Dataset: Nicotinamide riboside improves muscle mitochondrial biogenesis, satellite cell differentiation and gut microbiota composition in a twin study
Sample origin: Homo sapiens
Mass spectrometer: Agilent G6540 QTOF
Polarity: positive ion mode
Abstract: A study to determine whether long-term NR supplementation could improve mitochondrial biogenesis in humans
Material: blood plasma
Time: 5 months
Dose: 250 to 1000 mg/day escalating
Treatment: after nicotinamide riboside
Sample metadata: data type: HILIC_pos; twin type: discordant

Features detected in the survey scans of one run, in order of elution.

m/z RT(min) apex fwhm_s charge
599.439 1.46 5.4e2 4 -
1277.798 1.46 3.8e2 2 -
313.274 1.47 1.8e3 3 1
1508.990 1.47 1.4e3 4 1
142.086 1.47 1.2e3 7 -
1532.989 1.47 6.4e2 4 1
1044.586 1.48 1.2e3 4 1
770.966 1.48 1.0e3 3 -
523.297 1.48 7.3e2 6 -
506.324 1.48 6.5e2 4 -
770.462 1.48 6.0e2 4 -
1035.640 1.48 4.7e2 5 1
1011.640 1.49 1.5e3 3 1
1484.992 1.49 7.3e2 4 1
476.314 1.49 6.0e2 4 -
782.466 1.49 4.2e2 4 -
595.257 1.50 1.9e3 4 1
987.643 1.50 1.9e3 4 1
979.667 1.50 1.7e3 3 -
1001.663 1.50 1.7e3 4 1
506.360 1.50 1.3e3 4 -
585.229 1.50 1.2e3 2 -
464.335 1.50 9.1e2 3 -
208.132 1.50 7.0e2 3 -
532.281 1.50 7.0e2 4 1
574.316 1.50 6.5e2 5 -
158.103 1.50 4.8e2 6 -
975.646 1.51 1.7e3 2 1
220.134 1.51 6.4e2 5 -
807.570 1.51 5.2e2 15 -
193.143 1.51 4.7e2 9 -
440.385 1.51 4.5e2 4 -
507.357 1.51 4.0e2 5 -
132.102 1.52 2.0e3 7 -
640.317 1.52 1.9e3 4 1
504.306 1.52 1.3e3 4 -
199.132 1.52 7.9e2 4 -
540.305 1.52 7.1e2 9 -
283.174 1.52 4.8e2 4 -
560.308 1.52 4.7e2 7 -
492.309 1.53 2.0e3 4 -
384.347 1.53 1.4e3 102 1
425.364 1.53 6.7e2 6 -
171.150 1.53 5.7e2 7 -
631.178 1.53 5.5e2 3 -
1206.434 1.53 5.0e2 2 -
410.349 1.53 4.6e2 7 -
307.145 1.53 4.6e2 4 -
213.140 1.53 4.4e2 7 -
396.359 1.53 3.8e2 5 -
711.102 1.54 6.4e2 5 -
285.297 1.54 5.1e2 10 -
505.347 1.54 4.2e2 2 -
181.083 1.55 1.0e3 3 -
159.028 1.55 8.9e2 2 -
461.229 1.55 8.0e2 3 -
290.282 1.55 5.3e2 6 -
347.315 1.55 4.5e2 16 -
469.393 1.56 8.1e2 8 -
493.294 1.56 7.3e2 4 -
358.091 1.56 5.1e2 13 -
141.102 1.56 4.9e2 10 -
364.307 1.56 4.4e2 4 -
227.174 1.57 1.1e3 10 -
923.012 1.57 9.8e2 10 -
60.080 1.57 8.2e2 4 -
935.611 1.57 7.6e2 2 -
257.223 1.57 7.4e2 7 -
162.127 1.57 5.7e2 7 -
147.055 1.57 5.0e2 5 -
679.511 1.57 4.6e2 7 -
713.100 1.57 4.6e2 4 -
242.221 1.57 4.1e2 5 -
181.167 1.57 4.0e2 4 -
481.350 1.57 4.0e2 4 -
244.191 1.58 1.2e3 57 -
266.113 1.58 8.9e2 4 -
506.266 1.58 8.0e2 3 -
301.119 1.58 6.9e2 7 -
347.234 1.58 6.4e2 3 -
283.128 1.58 4.5e2 4 -
500.305 1.59 1.2e3 5 1
434.202 1.59 4.3e2 2 -
522.287 1.60 1.2e3 4 -
146.027 1.60 8.4e2 4 -
203.066 1.60 5.7e2 7 -
595.255 1.60 5.0e2 4 -
178.159 1.60 4.3e2 8 -
157.169 1.60 4.2e2 6 -
139.050 1.61 7.1e2 15 -
90.935 1.61 6.5e2 4 -
213.197 1.61 5.0e2 9 -
540.367 1.62 1.0e3 4 -
466.290 1.62 6.7e2 5 -
123.055 1.62 5.7e2 6 -
370.211 1.62 5.4e2 4 -
279.131 1.64 1.4e3 4 -
301.188 1.64 7.8e2 4 -
480.310 1.64 6.2e2 4 -
254.119 1.64 5.3e2 2 -
110.060 1.64 4.7e2 3 -
312.159 1.65 7.9e2 12 -
365.344 1.65 4.8e2 7 -
349.293 1.65 4.3e2 5 -
228.230 1.65 4.1e2 7 -
292.156 1.66 1.0e3 4 -
454.332 1.66 7.6e2 4 -
615.492 1.66 5.5e2 4 -
203.063 1.66 5.1e2 20 -
358.095 1.66 5.0e2 12 -
283.177 1.66 4.4e2 9 -
351.330 1.67 6.6e2 20 -
538.537 1.67 5.5e2 13 -
277.199 1.67 4.8e2 4 -
785.584 1.67 4.2e2 6 -
259.109 1.67 4.0e2 3 -
276.196 1.68 1.1e3 12 -
391.285 1.68 6.8e2 7 -
359.125 1.68 5.2e2 7 -
289.293 1.68 5.1e2 14 -
659.514 1.68 4.8e2 24 -
316.319 1.68 4.6e2 10 -
497.424 1.69 8.8e2 21 -
239.149 1.69 8.6e2 18 -
181.134 1.69 7.0e2 7 -
280.239 1.69 3.8e2 8 -
777.693 1.70 1.1e3 4 -
131.162 1.70 6.6e2 4 -
214.181 1.70 5.5e2 14 -
290.284 1.70 4.5e2 13 -
486.296 1.71 7.2e2 4 -
428.380 1.71 6.9e2 13 -
173.080 1.71 6.6e2 4 -
565.564 1.71 5.9e2 12 -
410.349 1.71 4.3e2 10 -
245.150 1.72 1.3e3 4 -
440.278 1.72 1.1e3 4 -
199.130 1.72 8.8e2 13 -
130.097 1.72 7.9e2 5 -
285.295 1.72 6.0e2 6 -
223.217 1.72 5.5e2 6 -
110.059 1.72 4.4e2 10 -
369.348 1.72 4.3e2 8 -
126.110 1.72 3.8e2 16 -
548.275 1.73 7.4e2 3 -
267.132 1.73 6.6e2 4 -
300.201 1.73 6.3e2 7 -
262.253 1.73 5.3e2 25 -
210.159 1.73 5.2e2 7 -
172.097 1.73 5.1e2 3 -
386.124 1.73 4.7e2 8 -
346.133 1.73 4.2e2 10 -
195.148 1.74 7.0e2 17 -
615.485 1.74 6.3e2 9 -
154.071 1.74 5.9e2 4 -
136.049 1.74 5.3e2 16 -
132.066 1.74 5.1e2 4 -
208.135 1.74 4.3e2 6 -
325.206 1.74 4.0e2 8 -
170.128 1.75 5.0e2 3 -
153.138 1.75 4.3e2 6 -
344.225 1.75 3.9e2 11 -
194.118 1.76 2.1e3 62 -
524.274 1.76 1.2e3 4 -
702.540 1.76 7.8e2 27 -
251.154 1.76 6.0e2 10 -
150.128 1.76 5.1e2 16 -
528.438 1.76 4.5e2 11 -
540.244 1.76 4.4e2 3 -
265.081 1.77 1.2e3 4 -
168.122 1.77 6.8e2 9 -
364.142 1.77 4.9e2 8 -
382.376 1.77 4.6e2 5 -
364.307 1.77 4.4e2 3 -
484.406 1.77 4.3e2 6 -
204.065 1.77 3.9e2 5 -
183.112 1.78 5.7e2 4 -
562.344 1.78 5.5e2 9 -
111.091 1.78 4.6e2 40 -
191.080 1.78 4.5e2 4 -
513.236 1.78 4.4e2 4 -
482.324 1.79 2.0e3 4 1
504.306 1.79 1.5e3 5 -
221.094 1.79 1.3e3 5 -
440.384 1.79 5.5e2 21 -
155.117 1.79 5.1e2 7 -
347.316 1.79 4.4e2 4 -
585.225 1.79 3.9e2 10 -
541.369 1.80 8.4e2 4 -
534.315 1.80 5.9e2 5 -
234.221 1.80 5.1e2 31 -
372.274 1.80 5.0e2 15 -
243.206 1.80 4.6e2 29 -
645.497 1.80 4.1e2 15 -
528.299 1.81 2.0e3 4 1
571.458 1.81 1.4e3 7 -
363.308 1.81 1.0e3 5 -
460.281 1.81 9.0e2 6 -
203.066 1.81 4.6e2 12 -
784.583 1.82 8.3e2 17 -
